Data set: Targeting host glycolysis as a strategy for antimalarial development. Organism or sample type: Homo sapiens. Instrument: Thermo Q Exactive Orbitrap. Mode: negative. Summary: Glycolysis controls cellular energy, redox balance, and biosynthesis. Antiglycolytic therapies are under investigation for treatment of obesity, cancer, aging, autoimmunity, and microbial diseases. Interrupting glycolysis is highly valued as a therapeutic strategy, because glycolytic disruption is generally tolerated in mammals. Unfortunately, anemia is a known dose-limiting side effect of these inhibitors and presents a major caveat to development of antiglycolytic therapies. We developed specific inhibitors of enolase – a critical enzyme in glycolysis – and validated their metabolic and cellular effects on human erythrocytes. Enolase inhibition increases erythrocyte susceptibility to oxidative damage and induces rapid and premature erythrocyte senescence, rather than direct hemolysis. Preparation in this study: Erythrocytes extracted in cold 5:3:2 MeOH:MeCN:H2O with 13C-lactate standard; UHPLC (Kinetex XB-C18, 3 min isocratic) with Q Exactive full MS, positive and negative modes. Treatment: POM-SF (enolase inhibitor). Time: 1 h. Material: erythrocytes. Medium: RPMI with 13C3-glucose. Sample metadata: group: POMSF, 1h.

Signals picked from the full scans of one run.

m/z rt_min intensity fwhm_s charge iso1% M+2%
262.921 1.44 1.4e4 4 - - -
60.016 1.46 2.4e6 10 - - -
159.014 1.46 3.4e5 10 1 12 -
178.959 1.46 1.5e5 8 - - -
238.981 1.46 9.1e4 9 - - -
188.009 1.46 7.1e4 17 - - -
160.934 1.46 6.8e4 12 - - -
144.998 1.46 5.7e4 8 - - -
176.935 1.46 3.9e4 6 - - -
224.965 1.46 2.2e4 6 - - -
117.003 1.47 4.2e4 15 - - -
206.981 1.47 2.1e4 7 - - -
164.943 1.47 1.7e4 5 - - -
222.994 1.47 1.4e4 5 - - -
189.979 1.47 1.3e4 33 - - -
222.976 1.47 1.2e4 8 - - -
94.979 1.48 1.1e6 7 - - -
236.992 1.48 5.3e4 15 - - -
301.026 1.48 2.6e4 7 - - -
150.888 1.48 2.4e4 9 - - -
348.043 1.48 1.5e4 25 - - -
201.032 1.48 1.5e4 9 - - -
240.978 1.48 1.3e4 5 - - -
258.953 1.48 1.1e4 4 - - -
152.885 1.48 9.5e3 5 - - -
359.014 1.49 3.2e4 12 - - -
174.001 1.49 1.9e4 11 - - -
174.946 1.49 1.9e4 28 - - -
78.984 1.51 2.3e6 6 1 1 4
63.961 1.51 7.8e5 14 - - -
220.997 1.51 7.5e4 9 - - -
65.957 1.51 3.9e4 14 - - -
180.960 1.51 2.7e4 8 - - -
79.984 1.51 2.2e4 7 - - -
240.969 1.51 1.7e4 8 - - -
196.934 1.51 1.3e4 4 - - -
178.910 1.52 1.9e5 7 - - -
96.958 1.52 1.4e5 18 - - -
96.975 1.52 9.6e4 5 - - -
346.055 1.52 8.2e4 20 - - -
117.995 1.52 5.4e4 5 - - -
80.963 1.52 4.2e4 5 - - -
213.907 1.52 4.1e4 44 - - -
93.971 1.52 3.3e4 5 - - -
109.990 1.52 2.7e4 4 - - -
95.983 1.52 2.5e4 5 - - -
179.910 1.52 2.3e4 7 - - -
163.886 1.52 2.1e4 7 - - -
119.975 1.52 2.0e4 5 - - -
125.961 1.52 2.0e4 5 - - -
95.951 1.52 1.9e4 5 - - -
210.900 1.52 1.9e4 7 - - -
118.977 1.52 1.8e4 10 - - -
95.979 1.52 1.8e4 12 - - -
136.006 1.52 1.5e4 9 - - -
335.975 1.52 1.4e4 14 - - -
198.931 1.52 9.1e3 3 - - -
105.018 1.53 3.1e4 10 - - -
196.894 1.53 2.5e4 18 - - -
96.968 1.54 1.6e6 6 - - -
216.853 1.54 1.6e5 8 - - -
217.853 1.54 3.7e4 7 - - -
254.958 1.54 3.6e4 25 - - -
159.938 1.54 3.5e4 14 - - -
212.910 1.54 3.0e4 40 - - -
60.987 1.54 1.3e4 19 - - -
116.927 1.56 1.8e6 13 - - -
158.938 1.56 1.7e5 14 - - -
188.971 1.56 2.0e4 40 - - -
214.859 1.56 1.6e4 8 - - -
218.852 1.56 1.2e4 3 - - -
267.065 1.56 1.1e4 9 - - -
125.927 1.56 9.9e3 15 - - -
132.090 1.57 1.9e4 5 - - -
246.066 1.57 1.5e4 5 - - -
138.889 1.57 1.0e4 9 - - -
156.943 1.57 9.7e3 4 - - -
180.065 1.58 3.5e5 5 1 9 -
130.081 1.58 3.0e4 6 - - -
130.091 1.58 2.9e4 5 - - -
288.076 1.58 2.8e4 6 - - -
130.090 1.58 2.7e4 4 - - -
307.047 1.58 2.2e4 8 - - -
306.049 1.58 1.8e4 5 - - -
196.061 1.59 1.3e4 5 - - -
146.081 1.59 9.7e3 5 - - -
83.023 1.61 1.0e6 6 - - -
75.007 1.61 6.4e5 11 - - -
354.061 1.61 1.6e4 22 - - -
256.996 1.62 1.8e4 26 - - -
194.937 1.63 2.2e4 25 - - -
373.209 1.63 1.2e4 5 - - -
116.924 1.63 1.2e4 11 - - -
89.023 1.64 5.2e5 11 - - -
130.094 1.64 9.3e3 5 - - -
374.992 1.64 8.7e3 16 - - -
60.016 1.67 1.7e6 8 - - -
74.023 1.67 2.4e5 33 - - -
136.050 1.67 7.4e4 9 - - -
175.995 1.67 1.5e4 31 - - -
393.963 1.67 1.2e4 44 - - -
143.914 1.67 8.9e3 5 - - -
68.013 1.68 1.4e6 5 - - -
83.023 1.68 1.1e6 5 - - -
85.003 1.68 7.4e5 12 - - -
178.050 1.68 2.4e4 13 - - -
168.077 1.68 1.1e4 23 - - -
72.991 1.70 3.8e5 12 - - -
68.013 1.71 1.2e6 4 - - -
60.016 1.72 1.5e6 3 - - -
91.028 1.72 9.1e4 22 - - -
83.023 1.76 1.1e6 4 - - -
115.002 1.76 8.7e3 19 - - -
98.023 1.78 6.2e5 18 - - -
136.050 1.78 8.0e4 6 - - -
232.997 1.78 1.2e4 33 - - -
129.065 1.78 9.9e3 38 - - -
75.007 1.79 7.0e5 6 - - -
133.013 1.79 3.0e4 40 - - -
269.248 1.79 9.8e3 18 - - -
392.965 1.79 8.9e3 19 - - -
228.204 1.79 8.9e3 5 - - -
68.013 1.81 1.4e6 6 - - -
83.023 1.81 1.1e6 5 - - -
60.018 1.81 3.4e4 9 - - -
184.985 1.83 2.4e4 42 - - -
60.016 1.84 1.2e6 2 - - -
159.101 1.85 9.2e3 16 - - -
83.023 1.87 1.2e6 4 - - -
75.007 1.87 7.5e5 8 - - -
74.023 1.87 2.4e5 6 - - -
138.055 1.87 1.4e5 11 1 9 -
118.968 1.87 8.8e3 13 - - -
136.050 1.88 9.2e4 8 - - -
151.951 1.88 1.2e4 11 - - -
123.044 1.88 9.0e3 17 - - -
182.045 1.89 1.0e4 11 - - -
85.003 1.92 7.3e5 5 - - -
60.016 1.93 1.3e6 9 - - -
60.987 1.93 1.2e4 8 - - -
83.023 1.96 1.0e6 6 - - -
91.028 1.96 7.8e4 4 - - -
237.974 1.96 9.6e3 4 - - -
68.013 1.97 1.2e6 6 - - -
60.016 2.00 1.4e6 2 - - -
75.007 2.00 7.1e5 5 - - -
68.013 2.03 1.4e6 6 - - -
125.023 2.03 8.9e3 51 - - -
85.003 2.05 8.9e5 6 - - -
75.007 2.05 7.8e5 3 - - -
98.023 2.05 7.5e5 18 - - -
89.023 2.05 5.0e5 18 - - -
74.023 2.05 2.5e5 18 1 4 -
136.050 2.05 9.4e4 14 - - -
137.045 2.07 1.1e4 28 - - -
83.023 2.08 1.1e6 9 - - -
190.053 2.08 1.5e4 9 - - -
68.013 2.12 1.3e6 4 - - -
60.016 2.12 1.2e6 3 - - -
72.991 2.13 4.4e5 29 - - -
147.019 2.13 1.0e4 46 - - -
264.160 2.13 8.8e3 17 - - -
98.023 2.15 6.7e5 5 - - -
172.097 2.15 8.9e3 10 - - -
83.023 2.16 1.2e6 4 - - -
85.003 2.16 7.7e5 5 - - -
75.007 2.16 7.5e5 5 - - -
96.968 2.16 5.7e5 5 - - -
89.023 2.16 5.0e5 5 - - -
60.016 2.17 1.5e6 5 - - -
83.023 2.17 1.1e6 2 - - -
68.013 2.20 1.2e6 3 - - -
338.988 2.21 9.4e3 24 - - -
142.013 2.21 8.7e3 23 - - -
74.023 2.23 2.5e5 6 - - -
136.050 2.23 8.7e4 5 - - -
195.077 2.23 8.8e3 67 - - -
60.018 2.25 2.7e4 5 - - -
68.013 2.27 1.5e6 9 - - -
83.023 2.27 1.2e6 6 - - -
85.003 2.27 9.4e5 13 - - -
75.007 2.27 7.7e5 6 - - -
98.023 2.27 7.0e5 9 - - -
96.968 2.27 5.7e5 9 - - -
152.045 2.27 6.3e4 77 - - -
89.023 2.29 4.9e5 13 - - -
60.018 2.30 2.4e4 6 - - -
155.070 2.30 9.4e3 22 - - -
237.973 2.32 9.3e3 7 - - -
96.968 2.38 4.6e5 4 - - -
60.016 2.40 1.4e6 13 1 1 -
83.023 2.40 1.3e6 11 - - -
98.023 2.40 7.5e5 5 - - -
109.039 2.40 3.1e5 52 - - -
92.024 2.40 2.8e5 52 - - -
74.023 2.40 2.6e5 7 - - -
136.050 2.40 9.9e4 10 - - -
96.031 2.40 1.0e4 64 - - -
180.077 2.40 1.0e4 52 - - -
171.065 2.40 9.3e3 17 - - -
